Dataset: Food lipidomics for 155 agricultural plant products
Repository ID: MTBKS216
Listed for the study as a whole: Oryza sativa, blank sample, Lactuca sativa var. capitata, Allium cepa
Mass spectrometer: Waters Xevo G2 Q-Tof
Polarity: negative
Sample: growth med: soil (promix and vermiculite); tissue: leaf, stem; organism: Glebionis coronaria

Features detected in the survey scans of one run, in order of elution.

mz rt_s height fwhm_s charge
180.842 821 5.2e2 1 -
313.058 821 2.7e2 2 -
205.936 821 2.4e2 2 -
230.972 821 1.6e2 2 -
168.908 821 1.6e2 2 -
195.811 821 1.7e2 1 -
324.709 821 1.6e2 2 -
252.997 822 3.1e2 1 -
230.766 822 2.8e2 2 -
166.905 822 2.5e2 3 -
123.056 822 1.9e2 5 -
197.805 822 2.1e2 2 -
221.840 822 1.8e2 1 -
178.980 823 3.7e2 2 -
144.880 823 2.4e2 3 -
210.950 823 5.3e2 6 -
232.764 823 3.9e2 1 -
137.009 823 2.4e2 1 -
187.860 823 1.6e2 1 -
184.922 823 2.4e2 2 -
106.040 824 3.2e2 1 -
136.862 824 3.2e2 5 -
176.845 824 5.8e2 3 -
162.838 824 2.8e2 1 -
142.878 825 1.6e2 1 -
251.994 825 1.4e2 2 -
320.718 825 3.6e2 4 -
197.809 825 2.3e2 2 -
322.712 826 1.8e2 2 -
187.864 826 2.5e2 1 -
166.908 826 2.0e2 5 -
187.860 827 2.8e2 3 -
195.811 827 1.8e2 1 -
228.980 827 2.4e2 2 -
160.843 827 2.7e2 3 -
180.840 828 5.3e2 7 -
232.766 828 2.9e2 1 -
230.769 828 2.0e2 3 -
174.957 828 4.0e2 1 -
203.940 829 2.0e2 3 -
176.843 829 5.5e2 7 -
178.977 829 2.4e2 2 -
184.948 829 1.6e2 3 -
276.742 829 3.1e2 1 -
278.744 829 1.9e2 4 -
109.040 830 6.6e2 7 -
252.999 830 3.1e2 5 -
182.922 830 6.3e2 2 -
210.948 830 3.9e2 1 -
142.883 831 2.5e2 3 -
212.897 831 2.1e2 4 -
195.813 831 1.5e2 5 -
206.972 831 2.5e2 2 -
144.886 831 2.0e2 3 -
322.711 831 1.9e2 3 -
695.459 831 1.4e2 2 -
137.008 831 2.7e2 2 -
206.975 831 3.2e2 2 -
134.036 831 2.0e2 1 -
693.454 832 2.1e2 2 -
197.805 832 3.2e2 1 -
205.938 832 1.7e2 2 -
106.044 832 1.6e2 2 -
232.762 833 4.9e2 1 -
162.982 833 2.1e2 1 -
109.034 833 2.4e2 2 -
166.905 833 1.4e2 3 -
234.762 833 2.7e2 3 -
166.900 833 1.8e2 2 -
695.467 833 1.4e2 1 -
221.842 833 1.8e2 2 -
174.954 834 3.5e2 2 -
671.458 834 2.6e2 1 -
160.841 834 2.0e2 3 -
195.811 834 2.1e2 1 -
168.906 834 2.0e2 9 -
184.923 834 2.1e2 2 -
230.769 834 1.8e2 4 -
184.918 835 2.5e2 2 -
164.836 835 2.2e2 1 -
671.476 835 2.1e2 2 -
187.860 835 2.3e2 3 -
197.805 835 2.2e2 3 -
148.054 835 1.8e2 2 -
318.720 835 1.7e2 2 -
136.049 835 1.4e2 1 -
123.059 836 1.8e2 2 -
109.044 836 4.5e2 2 -
136.862 836 2.4e2 2 -
178.979 836 2.0e2 2 -
168.986 836 2.2e2 2 -
162.844 836 1.4e2 2 -
295.043 836 1.4e2 2 -
184.948 837 1.5e2 2 -
221.845 837 2.3e2 2 -
106.042 837 2.3e2 2 -
166.908 838 2.3e2 3 -
142.883 838 1.8e2 2 -
123.056 838 2.5e2 1 -
124.051 839 1.6e2 1 -
184.917 840 2.2e2 2 -
178.978 840 2.1e2 1 -
232.766 840 2.1e2 2 -
180.842 840 4.7e2 2 -
206.964 841 1.6e2 1 -
280.743 841 2.8e2 1 -
178.980 841 2.7e2 2 -
176.845 841 6.0e2 3 -
320.718 841 2.5e2 2 -
109.042 842 6.2e2 2 -
276.736 842 3.7e2 2 -
137.009 842 3.9e2 1 -
232.763 842 2.8e2 3 -
203.943 842 2.3e2 4 -
671.456 842 1.6e2 1 -
195.813 842 1.4e2 2 -
187.861 842 2.2e2 2 -
221.845 842 1.9e2 3 -
234.762 842 1.8e2 1 -
276.738 843 2.4e2 2 -
132.866 843 4.8e2 3 -
162.839 843 3.4e2 1 -
206.969 843 1.6e2 1 -
176.843 844 5.2e2 2 -
320.719 844 3.2e2 3 -
180.840 844 4.4e2 4 -
695.475 844 2.2e2 3 -
123.060 844 2.0e2 2 -
230.767 844 1.8e2 3 -
187.863 845 2.2e2 1 -
144.882 845 2.1e2 4 -
109.043 845 5.2e2 1 -
136.863 845 3.8e2 3 -
260.934 845 1.9e2 2 -
168.905 845 2.0e2 2 -
214.966 845 1.6e2 4 -
341.045 846 3.1e2 2 -
180.835 846 1.9e2 1 -
230.763 846 2.3e2 2 -
228.973 846 1.4e2 3 -
166.907 846 2.0e2 3 -
174.956 847 3.1e2 2 -
141.868 847 2.1e2 2 -
322.715 847 2.4e2 7 -
232.775 847 1.6e2 1 -
180.839 848 4.4e2 2 -
184.949 848 2.5e2 2 -
195.811 848 1.8e2 3 -
203.938 848 1.6e2 1 -
182.918 848 4.2e2 2 -
320.715 848 4.1e2 3 -
219.848 848 2.9e2 1 -
187.859 849 2.4e2 2 -
106.041 849 1.9e2 4 -
232.767 849 2.4e2 1 -
132.870 850 5.3e2 5 -
256.953 850 3.4e2 2 -
123.055 850 2.1e2 3 -
182.924 850 6.3e2 1 -
174.960 850 2.1e2 4 -
166.909 850 1.8e2 2 -
109.040 851 5.9e2 7 -
257.813 851 1.4e2 3 -
134.038 851 1.7e2 3 -
137.010 851 2.1e2 2 -
144.884 851 2.0e2 2 -
210.953 852 3.7e2 4 -
180.837 852 6.0e2 2 -
232.763 852 3.5e2 3 -
106.042 852 1.7e2 2 -
184.915 852 1.8e2 1 -
184.953 853 1.6e2 7 -
189.859 853 2.2e2 3 -
136.863 853 3.0e2 4 -
132.867 854 6.2e2 7 -
162.841 854 2.3e2 2 -
322.715 854 1.9e2 2 -
180.925 854 6.0e2 2 -
197.810 854 2.1e2 3 -
206.972 854 3.0e2 3 -
178.983 854 2.6e2 1 -
144.878 854 1.7e2 1 -
160.844 855 4.2e2 1 -
162.982 855 2.2e2 2 -
278.736 855 2.3e2 2 -
168.907 855 2.6e2 3 -
320.714 855 3.3e2 3 -
142.883 855 1.6e2 1 -
234.762 855 1.4e2 3 -
695.462 856 3.2e2 4 -
134.038 856 1.5e2 2 -
252.996 856 1.5e2 2 -
210.950 856 5.8e2 2 -
180.841 856 5.3e2 11 -
195.814 856 2.6e2 1 -
178.977 856 3.3e2 2 -
123.055 856 1.7e2 3 -
234.765 856 1.6e2 3 -
232.767 857 2.6e2 3 -
322.711 857 2.6e2 2 -
